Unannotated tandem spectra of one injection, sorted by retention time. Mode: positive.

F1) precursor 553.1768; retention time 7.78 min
MZ:
107.084 133.057 158.966 167.090 185.081 207.063 226.085 298.349 379.208 424.270 550.344 550.619 551.353 551.630
Abund:
34 39 32 48 73 46 35 33 32 31 34 100 39 43

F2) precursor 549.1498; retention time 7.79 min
MZ:
161.058 167.067 167.940 181.086 185.064 189.057 207.062 225.072 308.091 327.896 379.201 489.324 546.244 546.372
Abund:
84 60 33 44 42 33 50 44 40 39 100 51 34 48

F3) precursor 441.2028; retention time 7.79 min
MZ:
158.964 166.979 171.119 184.896 185.890 214.016 233.096 239.253 246.308 371.162 395.144 408.155 438.177 438.290
Abund:
48 61 100 82 57 48 56 49 75 98 49 57 82 70

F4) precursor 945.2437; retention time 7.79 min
MZ:
130.157 226.951 227.076 242.843 315.333 337.849 386.172 423.176 431.160 536.731 537.398 538.397 539.409 554.358
Abund:
18 34 40 19 18 19 26 19 28 19 100 45 22 19

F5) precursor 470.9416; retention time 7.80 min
MZ:
115.941 116.054 124.167 128.144 129.146 130.071 165.092 172.116 173.118 204.077 208.095 268.019 286.041 337.169
Abund:
7 77 7 7 8 7 8 100 34 7 10 15 8 9

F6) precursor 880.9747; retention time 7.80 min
MZ:
116.052 117.053 128.145 133.933 172.116 173.117 180.950 286.031 288.028 471.104 472.106 473.103 474.100 475.098
Abund:
21 5 10 5 76 6 5 14 8 100 29 71 18 9

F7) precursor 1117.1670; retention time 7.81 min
MZ:
113.000 116.054 128.141 172.114 173.120 226.941 286.037 288.034 362.842 471.103 472.105 473.101 474.101 475.095
Abund:
5 18 12 41 13 5 13 5 5 100 25 48 13 7

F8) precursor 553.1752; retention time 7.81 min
MZ:
129.990 139.079 141.055 185.893 206.084 267.085 279.844 298.352 491.324 491.935 550.388 550.625 551.348 551.618
Abund:
40 45 42 43 46 41 40 97 60 40 40 100 69 69

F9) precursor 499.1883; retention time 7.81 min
MZ:
158.962 162.905 179.862 184.887 186.893 213.089 213.112 226.950 287.156 369.197 451.459 494.335 496.355 497.353
Abund:
78 59 68 100 71 47 84 66 68 74 47 53 63 53

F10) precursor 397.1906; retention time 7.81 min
MZ:
145.095 158.964 174.085 200.858 210.115 287.038 312.329 395.196
Abund:
91 90 72 83 100 47 22 64

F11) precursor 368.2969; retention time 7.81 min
MZ:
135.120 165.945 268.264 284.286 315.139 324.331 325.321 336.687 344.141 351.177 365.139
Abund:
100 71 71 71 10 78 76 73 57 73 18

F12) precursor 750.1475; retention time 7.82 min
MZ:
387.202 631.427 653.317 654.315 655.336 693.346 694.352 695.341 696.354 709.380 710.381 711.380 712.381 713.384
Abund:
4 5 6 7 4 20 11 17 9 100 37 54 19 5

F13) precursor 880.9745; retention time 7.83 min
MZ:
116.052 172.115 196.931 268.021 283.124 286.037 395.165 469.934 471.107 472.108 473.103 474.106 475.097 695.683
Abund:
18 91 7 10 7 9 10 8 100 29 76 22 16 7

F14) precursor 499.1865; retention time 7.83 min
MZ:
129.994 158.961 172.121 184.883 199.091 226.954 373.185 405.150 422.355 453.368 458.391 496.337 496.568 496.825
Abund:
43 100 43 57 47 94 47 48 47 50 49 41 52 48

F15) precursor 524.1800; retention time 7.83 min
MZ:
121.069 135.002 151.075 182.896 213.040 216.927 225.042 252.881 287.231 300.012 312.322 371.162 521.324 522.304
Abund:
53 60 55 59 63 52 51 100 64 56 72 61 59 53

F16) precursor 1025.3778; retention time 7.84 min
MZ:
199.161 226.950 242.921 329.235 343.130 371.208 383.295 400.811 446.025 499.072 538.407 566.909 585.179 1003.533
Abund:
87 100 61 79 69 73 61 63 91 79 71 87 74 63

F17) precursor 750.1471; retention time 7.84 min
MZ:
331.152 387.204 631.435 637.290 653.318 693.353 694.356 695.343 696.354 709.381 710.384 711.379 712.382 713.391
Abund:
5 6 5 3 7 24 9 13 3 100 41 64 31 4

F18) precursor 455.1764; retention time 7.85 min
MZ:
116.057 123.114 184.889 187.152 312.315 313.893 339.318 349.162 377.798 406.285 409.339 414.307
Abund:
31 44 100 29 4 21 29 40 26 19 18 20

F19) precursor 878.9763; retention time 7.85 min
MZ:
116.051 172.115 208.072 214.967 286.026 431.856 471.103 472.106 473.102 474.096 475.088 537.396 601.947 661.294
Abund:
34 85 13 11 12 12 100 76 84 13 14 18 11 13

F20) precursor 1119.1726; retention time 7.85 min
MZ:
116.054 172.116 173.116 226.943 268.022 286.036 288.030 401.234 405.944 471.105 472.114 473.101 474.112 475.099
Abund:
15 49 11 8 7 9 7 6 6 100 29 35 16 12

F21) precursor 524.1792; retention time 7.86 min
MZ:
132.986 176.110 181.121 184.888 271.868 281.091 283.258 293.174 385.160 417.160 419.301 463.172 503.361 522.586
Abund:
55 55 61 100 58 55 84 70 53 53 61 58 57 80

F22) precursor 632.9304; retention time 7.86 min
MZ:
147.111 158.966 248.129 275.054 292.874 293.170 310.318 453.173 504.011 515.497 611.590 629.433 629.872 630.550
Abund:
61 71 81 63 64 100 64 61 61 76 60 61 76 80

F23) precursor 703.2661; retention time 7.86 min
MZ:
166.083 209.081 213.016 219.880 226.952 227.143 283.227 314.309 329.752 401.936 592.371 664.406 670.415 701.482
Abund:
56 47 45 55 100 47 54 49 65 46 59 67 46 71

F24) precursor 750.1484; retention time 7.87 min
MZ:
387.212 487.185 521.221 631.430 653.322 655.319 677.315 693.347 694.354 695.351 709.380 710.384 711.378 712.380
Abund:
4 5 7 7 5 6 4 21 17 15 100 42 45 20

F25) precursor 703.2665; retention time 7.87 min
MZ:
115.079 185.877 226.946 252.889 265.964 296.184 301.140 317.163 374.166 557.344 591.377 664.414 701.470 701.503
Abund:
36 36 36 36 42 35 36 45 37 34 64 38 100 55

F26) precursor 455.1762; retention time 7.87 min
MZ:
109.035 123.127 135.006 166.004 272.101 303.983 371.163 379.308 386.184 413.270 435.217 436.243 446.899 452.547
Abund:
86 100 82 94 62 54 90 92 60 60 62 48 62 98

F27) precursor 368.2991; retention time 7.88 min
MZ:
97.104 129.969 138.095 184.899 185.790 242.996 255.081 288.257 311.166 320.382 322.177 324.324 365.440 366.372
Abund:
60 40 65 100 42 84 47 49 53 45 49 69 67 80

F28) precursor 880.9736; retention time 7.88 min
MZ:
116.050 119.052 172.115 173.118 226.953 286.033 288.044 307.075 471.104 472.103 473.098 474.104 475.105 614.369
Abund:
26 11 20 11 10 18 10 10 67 25 100 18 12 13

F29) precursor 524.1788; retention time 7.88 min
MZ:
184.895 185.885 215.183 252.884 254.144 266.965 306.218 356.020 387.272 417.383 455.332 482.827 521.442 522.604
Abund:
100 47 46 43 45 57 45 46 57 51 61 46 46 51

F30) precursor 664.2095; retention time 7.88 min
MZ:
116.054 283.261 309.280 311.299 327.940 346.771 435.225 467.301 525.376 564.395 571.362 661.454 661.487 662.487
Abund:
65 68 77 56 65 56 73 57 59 58 56 100 79 80

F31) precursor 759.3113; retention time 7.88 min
MZ:
175.111 265.951 321.270 352.805 398.364 423.204 535.319 538.407 542.252 585.280 647.439 664.937 687.424 714.385
Abund:
43 51 49 46 45 48 55 44 43 45 100 50 53 57

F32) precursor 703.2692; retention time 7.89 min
MZ:
158.963 163.002 181.044 181.094 226.954 249.187 327.068 591.373 592.389 603.412 605.129 699.978 700.879 701.483
Abund:
63 65 59 64 100 57 67 83 72 59 61 59 58 69

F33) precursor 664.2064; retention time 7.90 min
MZ:
144.090 155.019 171.016 243.216 289.851 311.294 337.264 386.192 421.312 439.198 557.094 661.479 661.912 662.472
Abund:
97 72 82 95 80 100 93 83 73 73 95 97 82 87

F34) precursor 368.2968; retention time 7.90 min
MZ:
149.027 173.101 184.899 223.888 286.071 288.172 305.268 309.168 324.327 325.332 358.062
Abund:
60 18 78 57 39 43 47 35 54 100 50

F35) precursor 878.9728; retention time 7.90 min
MZ:
116.053 123.935 172.116 174.119 226.949 288.034 395.873 471.101 472.099 473.101 474.102 475.110 723.665 842.089
Abund:
22 13 30 13 20 18 12 100 28 70 16 18 12 15

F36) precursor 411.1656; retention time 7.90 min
MZ:
100.974 127.155 148.932 156.026 204.084 209.121 211.121 222.900 268.026 297.161 315.298 337.981 371.054 371.157
Abund:
55 63 57 65 74 100 98 53 59 43 74 80 61 27

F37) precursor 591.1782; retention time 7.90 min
MZ:
118.120 222.087 279.092 279.146 284.814 309.325 355.840 367.135 385.183 479.255 517.323 545.370 588.313 589.421
Abund:
59 47 53 49 49 93 62 52 49 84 53 52 56 100

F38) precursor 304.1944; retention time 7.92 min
MZ:
154.066 212.238 213.237 256.121 265.108 274.157 288.139 302.132
Abund:
15 100 39 15 13 21 17 11

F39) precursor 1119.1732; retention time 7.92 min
MZ:
116.053 128.149 158.969 172.116 173.118 286.030 287.055 288.035 471.104 472.107 473.103 474.102 475.103 477.102
Abund:
10 9 6 49 7 11 5 10 100 39 65 9 11 7

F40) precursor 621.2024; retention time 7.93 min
MZ:
129.992 231.098 240.955 247.897 275.130 277.194 281.167 292.156 410.149 566.842 602.498 618.881 619.143 619.419
Abund:
79 75 70 78 73 69 78 75 82 69 66 67 75 100

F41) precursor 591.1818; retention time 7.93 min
MZ:
125.054 157.147 162.065 184.886 254.007 256.306 320.290 329.243 479.265 487.298 503.323 510.942 587.589 589.411
Abund:
57 76 61 57 58 54 58 63 98 55 54 61 57 100

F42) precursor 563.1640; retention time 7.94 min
MZ:
107.089 151.076 152.081 163.126 179.070 197.082 236.128 239.095 279.077 391.205 448.263 503.330 560.397 561.397
Abund:
28 56 38 25 100 64 40 30 27 40 42 26 74 75

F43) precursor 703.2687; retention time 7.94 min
MZ:
184.980 311.317 367.130 376.313 391.281 461.250 479.264 480.264 534.332 591.388 592.733 617.417 642.421 680.408
Abund:
31 31 55 32 31 37 100 42 33 95 31 36 36 31

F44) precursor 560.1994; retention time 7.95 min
MZ:
151.038 165.174 179.069 193.043 208.134 216.102 446.249 447.251 448.264 503.331 557.447 558.378 558.440 558.495
Abund:
17 19 37 17 19 26 55 42 52 21 25 100 19 18

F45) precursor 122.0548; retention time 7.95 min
MZ:
106.065 107.073 108.081 118.040 120.079
Abund:
100 51 40 15 33

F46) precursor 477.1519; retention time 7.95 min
MZ:
116.053 125.061 135.004 153.056 172.115 193.052 247.052 253.068 277.916 280.061 365.195 367.203 404.201 475.285
Abund:
13 10 10 90 22 15 15 23 11 10 100 19 15 11

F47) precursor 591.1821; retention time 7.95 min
MZ:
279.165 281.298 310.329 335.184 351.143 405.799 461.248 462.653 480.248 527.394 561.396 587.651 589.396 589.435
Abund:
63 64 96 71 65 59 88 81 57 60 61 64 71 100

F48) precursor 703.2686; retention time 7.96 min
MZ:
226.956 248.248 299.116 317.215 329.244 356.061 461.251 479.264 480.273 591.381 592.387 648.447 699.468 700.683
Abund:
50 38 30 33 44 30 36 56 43 100 46 30 30 32

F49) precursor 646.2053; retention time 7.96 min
MZ:
133.105 188.140 189.127 205.086 223.088 234.149 262.145 280.153 302.135 414.256 474.283 586.407 587.412 642.928
Abund:
57 59 58 64 78 100 96 73 54 97 74 82 95 88

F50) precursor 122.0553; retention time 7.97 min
MZ:
104.950 106.065 106.087 107.072
Abund:
31 57 25 100

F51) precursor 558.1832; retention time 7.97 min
MZ:
163.113 208.135 236.127 254.137 290.137 305.173 334.157 388.241 402.270 446.241 447.240 448.268 500.370 501.370
Abund:
45 64 75 40 58 46 43 100 56 96 46 66 81 48

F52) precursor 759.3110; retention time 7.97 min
MZ:
326.812 347.779 423.198 425.214 426.770 515.229 535.315 606.368 647.442 647.778 648.455 676.497 703.459 757.470
Abund:
24 24 36 32 26 24 31 30 100 31 53 25 26 29

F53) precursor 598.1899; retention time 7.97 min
MZ:
101.914 177.106 195.175 196.983 208.115 226.944 295.961 301.174 357.147 369.361 511.283 523.233 555.460 596.314
Abund:
95 74 77 100 70 77 89 72 77 81 91 74 81 74

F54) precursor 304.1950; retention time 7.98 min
MZ:
136.109 149.038 158.916 212.145 212.232 213.244 215.796 217.090 262.063 286.232
Abund:
26 44 4 31 100 30 29 41 28 37

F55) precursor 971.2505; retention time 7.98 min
MZ:
226.967 305.096 333.104 351.113 578.385 801.550 859.591 869.523 897.516 898.519 899.535 900.524 914.667 938.556
Abund:
34 24 21 27 22 29 25 21 100 73 37 22 21 22

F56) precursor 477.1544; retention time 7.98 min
MZ:
95.046 135.043 153.053 154.057 171.063 173.117 253.075 294.794 304.725 305.171 365.197 366.202 417.291 475.327
Abund:
20 17 100 24 46 18 24 17 19 35 77 43 20 20

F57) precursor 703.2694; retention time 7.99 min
MZ:
107.971 123.939 158.960 181.054 226.957 280.160 386.797 479.255 539.820 556.967 591.381 592.383 593.395 699.454
Abund:
21 23 30 22 33 22 23 33 21 21 100 29 29 26

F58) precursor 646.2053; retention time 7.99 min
MZ:
121.012 137.007 223.095 262.143 265.111 280.155 284.149 414.261 474.269 483.946 533.323 576.378 586.403 642.937
Abund:
62 53 84 58 53 55 50 50 52 50 63 100 50 63

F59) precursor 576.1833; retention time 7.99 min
MZ:
107.981 122.061 145.099 216.144 397.161 408.151 421.229 439.157 470.140 520.623 572.061 573.380 573.424 573.795
Abund:
38 56 45 42 58 39 41 44 46 42 51 61 100 39

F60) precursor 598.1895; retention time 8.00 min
MZ:
133.093 195.996 294.111 311.309 335.876 365.230 375.244 470.244 528.326 551.017 553.375 591.086 595.347 595.383
Abund:
87 58 59 72 65 76 72 76 70 70 63 100 68 80

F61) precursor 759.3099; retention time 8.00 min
MZ:
105.067 109.099 173.049 213.941 329.241 335.118 382.227 423.198 429.237 535.325 622.703 647.441 728.980 757.518
Abund:
50 44 50 46 48 48 44 75 50 100 44 62 45 85

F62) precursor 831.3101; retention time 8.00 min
MZ:
153.052 158.977 184.893 238.266 261.053 267.093 269.089 329.227 406.821 420.193 477.313 504.233 724.039 771.532
Abund:
60 78 84 67 54 66 55 100 65 60 54 55 54 56

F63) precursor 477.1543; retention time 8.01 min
MZ:
97.066 125.058 126.060 135.045 136.049 153.055 154.057 171.066 253.071 305.172 306.176 365.194 366.206 417.292
Abund:
6 47 7 19 7 100 6 34 9 27 6 29 7 11

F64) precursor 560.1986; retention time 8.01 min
MZ:
162.125 190.127 197.081 208.133 236.128 252.124 254.135 371.161 388.243 448.261 500.369 501.368 558.362 558.406
Abund:
47 64 65 50 88 53 43 42 100 67 79 42 54 57

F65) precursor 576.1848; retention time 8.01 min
MZ:
122.095 127.148 133.084 200.864 243.020 294.836 333.194 333.233 371.182 435.241 479.360 540.370 573.350 573.438
Abund:
67 61 64 74 64 64 70 64 59 61 68 80 68 100

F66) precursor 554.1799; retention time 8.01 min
MZ:
108.044 129.989 158.964 269.128 386.231 391.284 415.953 421.365 446.250 498.943 529.448 551.335 551.387 552.379
Abund:
100 80 63 56 62 85 63 59 60 62 57 60 67 91

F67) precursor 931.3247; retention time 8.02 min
MZ:
153.057 187.127 277.109 323.126 477.317 478.325 479.356 493.835 524.291 577.319 683.760 927.659 928.684 929.685
Abund:
14 8 18 9 100 21 13 10 9 10 8 9 9 12

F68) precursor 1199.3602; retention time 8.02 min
MZ:
219.178 242.927 250.174 269.902 322.198 441.400 468.873 537.387 659.447 730.292 921.574 922.574 979.162 1185.837
Abund:
73 72 82 72 85 88 92 75 77 73 78 100 92 72

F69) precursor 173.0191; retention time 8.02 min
MZ:
117.053 117.908 129.074 141.912 144.074 145.079 146.065 156.051 157.050 157.082 159.088 160.099
Abund:
37 50 31 5 26 47 36 37 34 29 48 100

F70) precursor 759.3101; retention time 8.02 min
MZ:
107.078 128.952 158.964 214.075 228.115 244.957 438.303 535.332 620.898 648.445 693.065 728.497 757.473 757.517
Abund:
70 68 77 68 65 57 77 69 68 66 62 82 100 73

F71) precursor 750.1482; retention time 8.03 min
MZ:
387.207 487.178 521.216 653.321 654.321 693.346 694.350 695.345 696.352 709.379 710.384 711.380 712.381 713.385
Abund:
3 3 3 4 3 22 6 10 3 100 43 51 20 3

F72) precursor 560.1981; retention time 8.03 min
MZ:
107.049 144.083 191.115 216.099 236.125 257.110 276.122 305.170 336.138 363.752 448.262 500.370 503.335 557.423
Abund:
35 32 44 32 100 37 46 36 38 34 64 36 34 35

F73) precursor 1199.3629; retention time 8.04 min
MZ:
219.172 226.959 265.957 269.965 329.245 452.216 560.406 563.275 805.921 899.611 921.567 922.598 923.266 1157.031
Abund:
100 42 38 38 42 41 38 42 42 50 53 44 39 38

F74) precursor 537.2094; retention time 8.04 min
MZ:
129.083 133.107 163.129 170.095 185.159 190.121 191.096 206.888 218.118 255.141 372.174 382.812 534.363 535.343
Abund:
90 77 100 69 69 85 67 73 69 83 96 69 92 77

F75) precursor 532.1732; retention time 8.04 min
MZ:
129.987 176.057 185.040 259.919 316.189 329.259 367.760 482.369 483.382 497.810 514.114 529.368 530.323 530.388
Abund:
64 72 61 70 63 61 59 83 84 61 63 100 61 69

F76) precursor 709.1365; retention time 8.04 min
MZ:
203.095 282.963 330.797 366.132 430.302 554.884 565.005 647.435 673.350 705.519 706.475 706.818 707.467 707.505
Abund:
58 72 63 54 66 62 54 66 58 100 67 79 63 73

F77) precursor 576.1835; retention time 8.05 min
MZ:
132.986 166.001 166.887 171.062 179.110 219.128 280.714 371.159 373.150 513.379 539.382 573.437 574.413 574.465
Abund:
47 47 46 45 58 45 51 100 56 46 46 79 49 56

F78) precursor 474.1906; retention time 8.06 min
MZ:
116.053 128.142 129.149 172.117 173.112 174.109 184.887 288.035 362.231 363.237 446.213 458.024 471.331 472.262
Abund:
20 11 10 100 15 13 29 10 24 16 10 11 17 10

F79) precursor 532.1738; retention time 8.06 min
MZ:
107.967 123.125 134.997 140.144 142.943 227.091 344.097 355.344 389.146 480.332 482.392 484.349 530.394 530.429
Abund:
60 72 78 57 68 60 57 57 51 62 78 76 100 60

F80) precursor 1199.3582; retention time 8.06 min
MZ:
219.030 220.188 226.957 294.948 465.234 713.390 731.403 769.514 910.375 914.620 921.565 923.580 1027.684 1137.467
Abund:
58 65 100 71 91 61 77 71 66 66 69 60 79 64

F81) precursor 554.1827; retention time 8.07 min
MZ:
145.064 146.101 191.118 216.112 216.926 357.245 391.264 392.285 413.254 542.914 550.434 551.627 551.709 552.381
Abund:
54 61 60 60 60 56 82 49 52 66 52 70 54 100

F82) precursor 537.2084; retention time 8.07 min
MZ:
173.114 200.954 207.103 297.106 371.169 415.932 445.410 449.410 495.288 496.308 497.309 502.350 529.173 534.373
Abund:
26 28 29 26 30 26 30 28 100 47 33 30 41 61

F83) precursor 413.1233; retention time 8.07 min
MZ:
155.024 163.149 171.007 172.110 189.013 191.016 262.086 294.983 301.139 302.148 353.171 372.151 372.178 396.146
Abund:
32 25 27 30 100 26 32 30 79 23 23 22 22 22

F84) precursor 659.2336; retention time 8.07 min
MZ:
145.068 150.088 219.145 223.137 223.170 228.133 234.111 322.856 353.204 357.243 444.353 488.313 510.342 599.441
Abund:
53 61 56 90 55 59 53 54 56 62 52 53 69 100

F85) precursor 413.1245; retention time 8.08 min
MZ:
111.043 132.986 143.083 155.019 171.002 187.043 189.016 190.026 191.019 236.937 252.962 301.140 302.147 311.288
Abund:
17 13 16 15 27 15 100 19 16 13 14 65 21 13

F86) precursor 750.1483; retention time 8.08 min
MZ:
315.056 333.066 631.423 653.315 655.307 693.346 694.352 695.346 696.349 709.379 710.382 711.379 712.379 713.387
Abund:
2 3 2 6 2 18 6 8 3 100 47 39 12 3

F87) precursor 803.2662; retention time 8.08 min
MZ:
171.007 189.016 301.141 302.142 413.266 414.269 415.271
Abund:
2 3 15 3 100 22 5

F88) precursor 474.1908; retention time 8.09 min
MZ:
116.053 129.146 171.062 172.116 249.069 284.018 305.133 360.220 361.190 362.229 363.194 363.237 457.534 471.311
Abund:
43 18 18 100 22 20 67 24 34 25 19 19 18 25

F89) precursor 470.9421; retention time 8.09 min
MZ:
116.054 172.061 172.115 173.114 184.890 226.947 249.068 250.077 250.105 305.126 360.210 361.197 362.233 469.337
Abund:
45 19 100 19 18 18 28 18 18 26 26 42 29 30

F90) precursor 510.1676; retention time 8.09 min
MZ:
107.080 111.045 122.095 184.882 216.097 371.170 381.174 413.271 414.272 467.335 470.292 501.262 507.332 508.574
Abund:
41 38 64 43 42 33 29 47 28 30 29 33 100 30

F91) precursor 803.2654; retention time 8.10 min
MZ:
117.092 171.002 189.015 190.010 301.140 302.144 413.196 413.265 414.269 415.275
Abund:
1 2 8 1 23 4 1 100 27 4

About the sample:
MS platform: maXis
Preparation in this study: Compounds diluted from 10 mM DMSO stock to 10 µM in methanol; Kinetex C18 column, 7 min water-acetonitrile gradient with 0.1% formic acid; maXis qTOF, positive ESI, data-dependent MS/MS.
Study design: Spectral library of NIH Natural Product Library compounds, each acquired as a single pure compound at 10 µM in methanol by LC-MS/MS. There is no biological comparison; the runs serve as reference spectra.
Sample: run type: standard; method: Bruker maXis qTOF, positive ESI, C18 reversed phase LC-MS/MS; material: natural product library compound MLS001304016
Project: NIH Natural Products Library
